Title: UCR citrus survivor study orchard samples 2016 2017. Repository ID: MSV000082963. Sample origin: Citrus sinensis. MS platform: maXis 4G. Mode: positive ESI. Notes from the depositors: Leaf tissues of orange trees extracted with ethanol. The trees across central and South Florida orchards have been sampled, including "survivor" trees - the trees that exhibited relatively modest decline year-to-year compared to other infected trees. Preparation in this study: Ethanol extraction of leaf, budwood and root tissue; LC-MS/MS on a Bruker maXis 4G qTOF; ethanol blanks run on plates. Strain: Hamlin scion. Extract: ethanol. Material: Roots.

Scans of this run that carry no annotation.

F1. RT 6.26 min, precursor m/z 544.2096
- 280.130/97
- 281.081/5
- 281.133/15
- 286.119/100
- 287.124/18

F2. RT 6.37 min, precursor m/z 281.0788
- 98.993/6
- 105.069/6
- 109.098/6
- 153.965/6
- 165.130/4
- 194.094/4
- 194.943/6
- 195.029/5
- 206.045/5
- 234.124/4
- 238.253/5
- 244.297/8
- 249.056/6
- 257.079/13
- 260.036/5
- 272.072/5
- 274.060/6
- 275.093/10
- 279.144/11
- 281.078/100

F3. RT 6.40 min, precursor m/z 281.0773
- 93.068/62
- 99.043/50
- 125.134/74
- 143.107/76
- 151.081/83
- 160.987/62
- 177.054/55
- 184.078/52
- 185.076/98
- 189.997/67
- 199.109/43
- 205.048/40
- 206.114/100
- 208.107/62
- 209.043/55
- 211.094/43
- 216.055/43
- 230.800/50
- 234.902/55
- 236.109/38
- 242.063/74
- 245.079/67
- 252.915/55
- 258.091/64
- 260.086/64
- 260.915/60
- 267.085/81
- 279.207/50

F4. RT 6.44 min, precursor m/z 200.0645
- 89.965/7
- 135.953/9
- 142.070/7
- 147.022/7
- 152.060/8
- 155.093/7
- 158.004/8
- 158.033/8
- 160.081/11
- 160.186/9
- 165.072/13
- 167.035/9
- 168.056/9
- 172.036/8
- 176.012/12
- 176.042/8
- 176.939/9
- 177.048/100
- 177.954/9
- 185.044/9
- 186.056/55
- 187.094/8
- 189.064/12
- 191.058/9
- 194.989/8
- 195.053/9
- 195.980/8
- 200.063/42

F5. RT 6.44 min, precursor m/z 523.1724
- 210.067/3
- 243.103/4
- 265.082/39
- 266.090/5
- 280.134/4
- 281.079/100
- 282.081/12
- 283.093/15
- 287.092/9
- 289.088/5
- 299.088/37
- 300.088/10
- 392.129/10
- 498.486/4
- 504.677/4

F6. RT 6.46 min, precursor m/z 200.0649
- 89.961/12
- 141.985/12
- 146.958/8
- 148.031/20
- 152.061/8
- 155.014/8
- 155.974/9
- 156.052/12
- 159.054/9
- 160.053/10
- 170.839/10
- 171.032/11
- 174.972/11
- 176.043/11
- 176.982/34
- 177.049/100
- 180.008/7
- 180.197/9
- 182.073/14
- 183.080/14
- 184.971/7
- 185.053/11
- 186.053/31
- 194.991/12
- 197.099/8
- 198.061/11
- 200.065/16

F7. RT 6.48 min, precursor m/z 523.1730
- 105.036/4
- 172.932/4
- 229.079/5
- 235.134/4
- 243.176/4
- 259.089/4
- 265.036/5
- 265.084/37
- 267.098/8
- 268.108/4
- 280.133/5
- 281.079/100
- 282.080/18
- 283.092/5
- 299.059/4
- 299.090/21
- 300.089/8
- 322.100/9
- 358.381/6
- 377.167/4
- 451.327/4
- 457.053/4
- 484.805/4
- 503.232/7
- 507.484/6
- 520.164/4
- 520.196/5
- 521.199/7

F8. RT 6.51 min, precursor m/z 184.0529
- 113.961/21
- 128.059/12
- 141.960/8
- 143.018/9
- 152.951/8
- 155.084/8
- 157.068/14
- 159.968/34
- 160.969/9
- 160.984/10
- 161.038/100
- 161.994/8
- 169.052/13
- 170.040/37
- 172.039/10
- 174.975/9
- 178.999/7
- 179.046/37
- 180.028/15
- 182.049/8
- 184.052/12

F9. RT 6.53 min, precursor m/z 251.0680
- 95.084/7
- 102.951/10
- 121.099/5
- 128.986/6
- 133.062/10
- 150.976/7
- 159.034/5
- 161.033/12
- 175.973/8
- 177.058/10
- 195.054/9
- 198.921/6
- 225.955/9
- 241.944/7
- 242.099/8
- 247.116/7
- 251.066/100

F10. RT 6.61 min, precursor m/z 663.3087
- 284.053/6
- 324.086/7
- 324.124/18
- 325.124/4
- 337.104/6
- 337.135/5
- 339.110/4
- 346.103/5
- 354.133/100
- 355.138/20

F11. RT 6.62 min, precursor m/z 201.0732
- 92.040/8
- 114.974/8
- 130.073/7
- 140.029/5
- 140.956/8
- 142.081/7
- 148.044/7
- 158.073/7
- 162.041/5
- 166.042/7
- 169.058/10
- 169.079/8
- 173.000/7
- 174.212/10
- 176.976/20
- 177.068/11
- 177.982/6
- 178.057/100
- 178.210/8
- 183.145/7
- 186.090/13
- 187.028/6
- 187.062/64
- 189.055/11
- 190.070/6
- 190.961/6
- 196.085/7
- 199.073/7

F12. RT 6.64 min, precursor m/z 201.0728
- 116.062/5
- 119.949/7
- 129.069/4
- 131.026/6
- 134.012/6
- 135.948/4
- 139.040/5
- 141.039/6
- 151.033/5
- 160.050/13
- 169.034/7
- 169.071/5
- 172.118/4
- 173.094/4
- 177.967/6
- 178.056/100
- 179.063/6
- 180.778/7
- 187.062/77
- 188.067/5
- 190.996/5
- 192.070/11
- 192.229/6
- 196.062/5
- 196.145/5
- 201.073/61

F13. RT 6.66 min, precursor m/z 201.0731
- 115.054/4
- 144.137/4
- 146.968/9
- 150.025/6
- 153.066/5
- 160.044/4
- 163.030/6
- 169.050/7
- 172.207/7
- 176.965/7
- 178.057/100
- 178.133/6
- 179.027/4
- 182.986/8
- 184.995/4
- 187.061/96
- 187.112/6
- 189.053/9
- 189.777/6
- 190.070/5
- 191.018/5
- 191.844/8
- 192.067/15
- 198.075/5
- 199.051/6
- 201.074/49

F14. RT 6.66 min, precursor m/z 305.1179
- 229.085/3
- 245.117/8
- 267.099/12
- 282.102/37
- 282.314/3
- 291.107/100
- 292.111/9

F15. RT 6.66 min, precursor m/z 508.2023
- 245.117/20
- 246.121/4
- 267.099/100
- 268.102/8
- 282.103/5
- 285.110/29
- 291.107/12
- 395.152/20
- 395.654/11
- 404.158/3
- 508.201/3

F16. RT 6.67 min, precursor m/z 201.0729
- 88.077/12
- 105.017/5
- 105.939/8
- 128.956/4
- 135.946/6
- 142.022/4
- 158.072/5
- 158.111/5
- 159.074/4
- 160.043/5
- 176.047/4
- 176.970/13
- 178.057/100
- 181.062/9
- 182.043/5
- 186.048/6
- 187.038/4
- 187.063/69
- 189.055/9
- 192.006/4
- 192.079/4
- 192.243/5
- 195.860/4
- 198.078/9
- 199.038/4
- 201.074/41

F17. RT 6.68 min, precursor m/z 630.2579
- 229.084/5
- 244.109/4
- 245.118/7
- 262.069/6
- 282.105/21
- 283.099/5
- 291.074/4
- 291.107/55
- 386.154/5
- 389.229/4
- 395.152/100
- 395.374/3
- 395.404/4
- 395.656/41
- 396.154/18
- 396.650/4
- 397.147/3
- 403.084/7
- 404.158/18
- 404.658/10
- 406.657/7
- 407.170/6
- 507.181/5
- 508.201/100
- 508.702/66
- 509.201/17
- 509.705/7
- 515.182/3

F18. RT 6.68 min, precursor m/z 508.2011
- 245.118/15
- 267.100/100
- 268.103/10
- 282.101/4
- 285.109/24
- 291.107/13
- 395.152/10
- 395.654/8

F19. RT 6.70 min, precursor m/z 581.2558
- 161.134/2
- 169.048/1
- 187.099/2
- 191.113/1
- 209.079/3
- 215.098/1
- 269.080/2
- 270.771/1
- 295.125/1
- 336.937/1
- 337.105/13
- 337.141/6
- 337.243/2
- 338.107/3
- 338.155/1
- 355.130/3
- 395.168/1
- 396.177/2
- 409.170/2
- 416.078/2
- 435.206/3
- 436.203/2
- 491.463/2
- 547.133/1
- 550.195/2
- 579.198/1
- 579.255/12
- 581.254/100

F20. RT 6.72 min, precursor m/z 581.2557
- 95.048/4
- 116.038/4
- 130.071/4
- 151.057/5
- 244.102/5
- 245.113/4
- 253.125/5
- 253.200/4
- 268.076/4
- 328.246/8
- 335.125/41
- 336.125/12
- 337.102/13
- 337.853/7
- 355.140/5
- 371.036/4
- 395.161/12
- 435.246/4
- 449.101/4
- 451.831/4
- 459.154/4
- 471.392/4
- 493.280/5
- 547.703/6
- 552.227/4
- 578.328/5
- 579.254/42
- 581.255/100

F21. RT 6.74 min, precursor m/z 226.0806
- 130.077/19
- 131.049/22
- 143.092/20
- 147.043/37
- 155.057/22
- 155.091/22
- 159.046/30
- 160.047/21
- 162.008/19
- 171.054/20
- 175.037/100
- 182.039/28
- 185.062/34
- 187.035/34
- 190.069/23
- 197.064/18
- 201.064/18
- 202.071/24
- 203.063/33
- 204.092/31
- 206.063/21
- 211.082/19
- 212.072/67
- 213.056/58
- 214.060/30
- 215.076/32
- 218.092/21
- 221.070/26

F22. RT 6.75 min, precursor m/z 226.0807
- 128.061/24
- 131.048/16
- 144.055/9
- 159.043/24
- 165.068/9
- 171.040/16
- 173.097/9
- 174.030/9
- 175.039/100
- 176.038/9
- 181.057/15
- 189.098/11
- 194.067/11
- 199.999/9
- 201.058/15
- 203.068/55
- 203.226/16
- 204.067/12
- 204.966/10
- 206.066/11
- 212.070/19
- 213.050/27
- 213.079/10
- 214.062/43
- 215.070/40
- 221.073/13
- 224.077/18
- 226.080/12

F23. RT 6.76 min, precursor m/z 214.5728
- 128.061/14
- 129.066/4
- 143.018/5
- 153.016/6
- 154.053/5
- 156.040/5
- 161.056/6
- 170.044/5
- 174.967/5
- 175.031/16
- 182.043/14
- 184.012/5
- 184.036/4
- 191.045/5
- 192.037/4
- 193.070/7
- 194.026/6
- 202.033/5
- 203.066/51
- 203.167/8
- 211.076/4
- 212.069/100

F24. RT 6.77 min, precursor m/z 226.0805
- 105.036/15
- 111.988/14
- 128.063/13
- 129.077/19
- 130.064/13
- 131.973/13
- 135.132/16
- 141.068/15
- 142.077/13
- 144.057/16
- 155.091/14
- 156.060/13
- 175.039/100
- 175.075/14
- 184.972/15
- 185.055/16
- 187.031/18
- 189.044/29
- 194.042/16
- 195.046/15
- 202.988/16
- 203.039/16
- 203.063/38
- 212.069/95
- 212.750/17
- 214.068/17
- 215.062/28
- 224.080/21

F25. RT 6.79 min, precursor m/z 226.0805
- 129.994/16
- 139.982/13
- 147.042/17
- 159.044/45
- 167.056/12
- 169.059/18
- 175.040/100
- 182.025/16
- 183.083/15
- 184.969/35
- 186.062/16
- 187.039/33
- 187.088/13
- 189.060/24
- 199.107/12
- 201.061/13
- 202.062/16
- 203.063/60
- 203.796/22
- 205.066/20
- 207.068/25
- 208.940/14
- 210.235/12
- 212.069/66
- 213.057/39
- 214.059/46
- 215.073/44
- 224.079/14

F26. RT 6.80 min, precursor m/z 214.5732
- 84.958/9
- 115.012/12
- 127.056/10
- 143.995/22
- 145.038/13
- 148.045/11
- 152.029/24
- 154.047/12
- 155.091/10
- 161.038/10
- 161.997/12
- 169.062/9
- 170.040/16
- 175.034/9
- 176.039/13
- 182.038/42
- 184.039/9
- 189.062/25
- 191.046/22
- 193.059/24
- 194.063/12
- 194.907/10
- 200.085/9
- 202.996/10
- 203.064/77
- 209.064/11
- 212.040/31
- 212.070/100

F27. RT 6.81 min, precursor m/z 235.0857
- 152.048/7
- 158.004/5
- 165.068/6
- 165.993/6
- 173.958/4
- 180.069/6
- 181.035/6
- 184.037/6
- 185.055/7
- 188.069/5
- 194.057/5
- 202.793/6
- 203.026/9
- 203.064/68
- 212.041/6
- 212.071/100
- 213.073/5
- 215.015/5
- 215.079/10
- 217.071/6
- 221.075/5
- 221.098/5
- 223.081/15
- 224.071/9
- 226.082/40
- 228.072/5
- 229.085/11
- 233.067/6

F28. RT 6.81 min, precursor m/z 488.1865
- 123.121/11
- 145.104/14
- 147.054/12
- 161.133/11
- 173.080/22
- 197.103/11
- 205.085/11
- 229.054/12
- 229.088/21
- 229.205/12
- 259.095/20
- 262.179/14
- 313.149/20
- 319.106/12
- 327.068/12
- 332.122/11
- 335.100/15
- 341.124/35
- 350.127/46
- 392.086/15
- 428.841/12
- 446.980/12
- 459.000/12
- 464.186/16
- 464.869/16
- 469.323/14
- 486.130/11
- 488.186/100

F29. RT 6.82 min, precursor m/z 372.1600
- 103.055/6
- 112.988/6
- 131.048/93
- 132.055/22
- 134.065/7
- 147.115/8
- 161.037/8
- 195.114/6
- 215.100/5
- 250.122/100
- 251.123/9
- 266.084/6
- 267.130/6
- 271.096/5
- 284.078/5
- 290.175/5
- 299.901/7
- 313.138/13
- 329.030/5
- 332.120/5
- 334.372/6
- 334.892/7
- 335.122/25
- 341.121/32
- 350.132/6
- 354.185/9
- 356.964/6
- 359.122/10

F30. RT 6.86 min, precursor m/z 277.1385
- 95.085/6
- 105.020/4
- 112.997/4
- 130.998/13
- 132.009/6
- 149.004/5
- 152.028/4
- 156.036/20
- 162.001/6
- 166.997/4
- 217.040/4
- 217.936/3
- 219.208/4
- 221.135/4
- 227.099/5
- 229.087/3
- 234.843/3
- 234.960/7
- 235.048/6
- 245.298/3
- 250.183/4
- 251.042/4
- 257.062/4
- 259.101/4
- 266.295/5
- 275.066/4
- 275.160/4
- 277.137/100

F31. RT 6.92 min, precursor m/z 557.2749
- 143.089/9
- 147.083/9
- 161.058/21
- 175.065/8
- 199.113/8
- 225.087/8
- 244.067/8
- 259.099/15
- 291.138/12
- 319.170/22
- 333.157/16
- 335.163/15
- 351.197/11
- 353.171/24
- 354.170/8
- 361.146/13
- 365.218/9
- 379.150/15
- 393.202/15
- 395.148/10
- 395.186/25
- 397.159/12
- 411.217/15
- 419.186/15
- 437.181/7
- 455.203/17
- 456.206/12
- 557.272/100

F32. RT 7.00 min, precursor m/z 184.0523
- 113.966/15
- 116.949/9
- 128.062/14
- 139.050/7
- 143.959/14
- 152.035/29
- 157.065/12
- 159.968/31
- 161.035/100
- 170.042/66
- 172.970/24
- 173.049/12
- 174.002/11
- 179.041/23
- 179.107/11
- 182.053/32

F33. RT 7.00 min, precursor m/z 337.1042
- 113.062/4
- 147.042/4
- 173.005/5
- 213.055/3
- 213.160/4
- 218.078/4
- 219.172/5
- 225.851/4
- 230.037/3
- 264.074/4
- 271.098/3
- 277.122/6
- 277.207/4
- 280.066/3
- 292.901/4
- 295.314/4
- 295.892/4
- 298.876/5
- 305.015/4
- 305.083/6
- 310.958/4
- 312.900/4
- 315.193/5
- 318.903/4
- 332.809/5
- 335.122/15
- 335.259/5
- 337.106/100

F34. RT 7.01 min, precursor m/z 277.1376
- 94.071/5
- 126.968/6
- 149.069/5
- 152.956/5
- 156.036/7
- 167.017/5
- 169.938/7
- 173.012/5
- 179.024/6
- 189.002/5
- 198.953/11
- 200.035/6
- 201.084/7
- 211.980/9
- 216.971/12
- 226.041/7
- 229.989/8
- 234.956/13
- 243.110/6
- 253.096/5
- 254.948/8
- 257.072/8
- 257.973/6
- 266.073/10
- 273.071/7
- 275.080/23
- 275.283/7
- 277.142/100

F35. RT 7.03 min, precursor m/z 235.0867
- 139.037/4
- 140.029/4
- 154.077/4
- 155.085/5
- 161.034/4
- 166.028/13
- 169.165/5
- 175.033/100
- 181.064/4
- 183.033/6
- 183.082/8
- 184.038/79
- 185.040/4
- 190.080/4
- 190.969/4
- 193.046/12
- 194.038/9
- 194.054/13
- 198.050/5
- 203.065/64
- 211.077/5
- 212.071/7
- 217.928/4
- 221.079/14
- 222.805/4
- 224.086/6
- 226.081/9
- 235.087/31

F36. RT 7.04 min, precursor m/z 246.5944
- 131.047/34
- 132.002/18
- 135.011/18
- 161.020/18
- 171.046/15
- 174.017/34
- 175.036/22
- 177.054/19
- 184.030/16
- 187.041/46
- 189.055/100
- 190.058/32
- 193.042/49
- 194.057/16
- 196.046/16
- 198.069/16
- 203.227/22
- 204.036/15
- 212.073/22
- 213.058/19
- 214.055/32
- 215.073/27
- 224.088/23
- 234.065/16
- 235.079/21
- 241.051/33
- 242.059/17
- 244.095/16

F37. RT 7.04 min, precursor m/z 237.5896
- 121.021/5
- 138.034/3
- 142.026/5
- 147.039/6
- 148.912/4
- 152.030/12
- 152.062/5
- 155.083/8
- 157.027/5
- 166.035/9
- 168.055/5
- 168.192/4
- 175.034/86
- 183.079/15
- 184.040/100
- 193.046/9
- 194.061/16
- 203.065/87
- 206.065/5
- 211.071/8
- 212.072/28
- 215.076/20
- 217.081/5
- 224.081/19
- 226.081/7
- 233.085/4
- 235.086/41
- 236.088/10

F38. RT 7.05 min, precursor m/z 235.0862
- 126.014/5
- 142.027/5
- 148.018/8
- 154.081/7
- 161.038/14
- 166.032/25
- 166.838/7
- 168.063/7
- 170.031/6
- 175.035/87
- 184.040/100
- 184.237/6
- 185.051/12
- 191.089/5
- 193.042/9
- 194.061/44
- 194.968/5
- 197.065/7
- 203.066/77
- 211.042/5
- 211.072/10
- 211.927/6
- 212.071/26
- 213.057/5
- 215.078/9
- 221.075/14
- 223.116/6
- 235.086/43

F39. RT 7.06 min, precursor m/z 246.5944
- 131.052/30
- 135.006/15
- 159.045/19
- 159.086/16
- 160.020/34
- 163.033/15
- 166.018/17
- 175.038/48
- 175.169/17
- 184.040/38
- 186.024/15
- 187.024/16
- 188.786/20
- 189.055/100
- 193.042/32
- 202.046/30
- 203.070/37
- 206.028/27
- 214.058/23
- 215.079/19
- 219.049/16
- 226.056/25
- 229.088/17
- 234.016/23
- 234.061/19
- 235.088/33
- 241.050/61
- 245.060/19

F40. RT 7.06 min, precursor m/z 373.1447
- 211.072/11
- 215.069/12
- 239.070/15
- 257.081/85
- 258.080/8
- 285.055/15
- 294.066/47
- 303.070/30
- 305.069/6
- 313.086/21
- 313.142/28
- 314.096/8
- 322.094/31
- 331.053/7
- 331.101/17
- 335.124/100
- 341.122/38
- 349.060/14
- 350.059/10
- 350.129/98
- 350.335/5
- 351.128/9
- 353.131/28
- 359.135/92
- 360.139/8
- 362.138/11
- 371.143/13
- 373.145/6

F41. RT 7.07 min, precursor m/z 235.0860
- 140.028/8
- 151.021/9
- 152.025/9
- 154.996/9
- 161.034/8
- 166.031/12
- 168.055/17
- 169.184/10
- 171.984/8
- 175.033/73
- 175.163/9
- 175.180/9
- 183.084/8
- 184.038/100
- 193.038/23
- 194.057/32
- 195.054/12
- 203.035/8
- 203.065/92
- 204.173/8
- 207.052/9
- 211.182/11
- 212.070/54
- 214.047/9
- 215.068/12
- 221.081/9
- 226.084/26
- 235.088/73

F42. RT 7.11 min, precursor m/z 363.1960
- 81.030/6
- 91.054/5
- 127.115/8
- 135.114/14
- 143.012/100
- 143.151/5
- 150.030/6
- 153.087/5
- 158.971/8
- 163.145/5
- 176.991/8
- 197.001/6
- 213.059/6
- 243.128/5
- 243.171/78
- 244.176/9
- 261.176/13
- 269.915/5
- 278.115/6
- 288.885/9
- 291.109/7
- 303.050/8
- 323.107/7
- 330.695/6
- 334.681/6
- 338.070/7
- 339.025/6
- 363.199/39

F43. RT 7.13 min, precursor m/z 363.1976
- 81.029/11
- 105.074/10
- 131.051/62
- 143.014/79
- 163.113/11
- 188.027/13
- 211.123/9
- 213.085/9
- 216.025/10
- 216.098/11
- 243.173/100
- 259.167/23
- 268.264/9
- 269.114/11
- 275.090/15
- 285.905/10
- 296.097/10
- 302.071/13
- 305.367/12
- 308.086/13
- 320.911/15
- 323.815/20
- 323.871/10
- 325.170/13
- 335.185/14
- 350.138/15
- 355.869/12
- 363.195/46

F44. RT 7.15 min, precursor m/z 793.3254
- 131.046/13
- 264.139/38
- 265.138/4
- 286.117/5
- 408.156/100
- 409.164/18
- 410.152/4

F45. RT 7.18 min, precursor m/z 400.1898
- 131.048/100
- 132.050/10
- 134.092/11
- 161.057/4
- 189.159/4
- 198.016/3
- 202.081/3
- 263.712/4
- 263.864/3
- 264.137/83
- 265.143/21
- 265.168/5
- 265.210/4
- 283.093/4
- 296.291/9
- 300.990/4
- 324.940/4
- 357.146/6
- 360.670/4
- 360.881/5
- 361.962/4
- 366.439/5
- 367.976/5
- 371.106/4
- 383.345/4
- 385.013/4
- 386.705/4
- 387.136/4

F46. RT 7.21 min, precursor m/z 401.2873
- 121.014/3
- 124.121/3
- 131.049/12
- 147.115/2
- 179.001/3
- 235.025/3
- 251.911/3
- 264.136/6
- 277.053/2
- 286.041/3
- 288.883/2
- 291.904/4
- 296.296/6
- 305.169/3
- 307.064/3
- 317.066/2
- 334.706/2
- 337.195/4
- 345.371/3
- 349.062/3
- 354.677/3
- 356.907/4
- 358.064/3
- 371.099/3
- 376.878/3
- 380.956/3
- 399.137/3
- 401.288/100

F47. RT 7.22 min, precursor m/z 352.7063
- 89.055/31
- 95.085/30
- 143.076/32
- 159.043/30
- 159.110/39
- 172.122/29
- 188.061/38
- 211.030/30
- 229.031/37
- 252.134/38
- 256.975/30
- 275.305/34
- 278.154/32
- 283.052/31
- 288.132/37
- 291.910/34
- 316.180/42
- 317.061/30
- 319.839/35
- 322.109/33
- 323.183/70
- 324.087/31
- 331.044/45
- 336.131/43
- 339.111/84
- 340.103/41
- 349.054/100
- 350.061/30

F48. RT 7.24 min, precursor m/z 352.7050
- 98.972/22
- 105.045/19
- 109.067/22
- 123.116/19
- 131.049/20
- 143.992/19
- 149.014/26
- 173.132/30
- 176.150/18
- 177.041/41
- 187.044/24
- 195.050/100
- 203.091/19
- 242.040/21
- 256.071/24
- 283.159/20
- 290.016/26
- 291.116/20
- 296.099/18
- 319.044/19
- 321.108/19
- 323.181/44
- 323.685/46
- 326.185/20
- 328.082/19
- 331.050/51
- 335.281/26
- 339.114/56

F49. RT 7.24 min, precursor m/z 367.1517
- 95.084/11
- 103.053/12
- 131.013/10
- 131.048/73
- 134.096/18
- 143.085/10
- 175.042/11
- 188.037/10
- 199.150/12
- 212.087/13
- 212.152/10
- 219.140/11
- 241.083/17
- 241.115/13
- 264.134/100
- 265.089/15
- 265.149/23
- 286.314/10
- 295.169/11
- 300.158/10
- 307.096/12
- 324.098/11
- 337.842/21
- 339.023/10
- 341.288/10
- 349.241/12
- 365.134/22
- 367.147/80

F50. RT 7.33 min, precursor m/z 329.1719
- 91.053/3
- 93.069/2
- 95.018/3
- 98.972/2
- 116.982/2
- 149.059/3
- 169.098/6
- 181.071/3
- 183.063/3
- 235.108/2
- 239.066/3
- 243.174/3
- 245.078/4
- 253.085/2
- 266.997/4
- 271.091/3
- 276.091/3
- 278.176/3
- 287.689/4
- 288.143/3
- 291.823/3
- 296.210/3
- 297.134/3
- 307.689/3
- 316.178/3
- 327.161/15
- 327.200/3
- 329.172/100

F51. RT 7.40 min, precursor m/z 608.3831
- 121.100/69
- 133.103/38
- 137.132/40
- 145.104/55
- 147.114/63
- 159.118/52
- 163.147/44
- 173.132/41
- 175.152/73
- 189.161/47
- 201.162/100
- 217.155/40
- 295.244/42
- 363.272/38
- 364.271/45
- 381.278/45
- 433.316/38
- 451.320/83
- 492.351/56
- 497.313/64
- 506.318/55
- 510.315/44
- 557.349/48
- 558.352/42
- 566.355/44
- 571.337/43
- 594.405/42
- 608.384/43
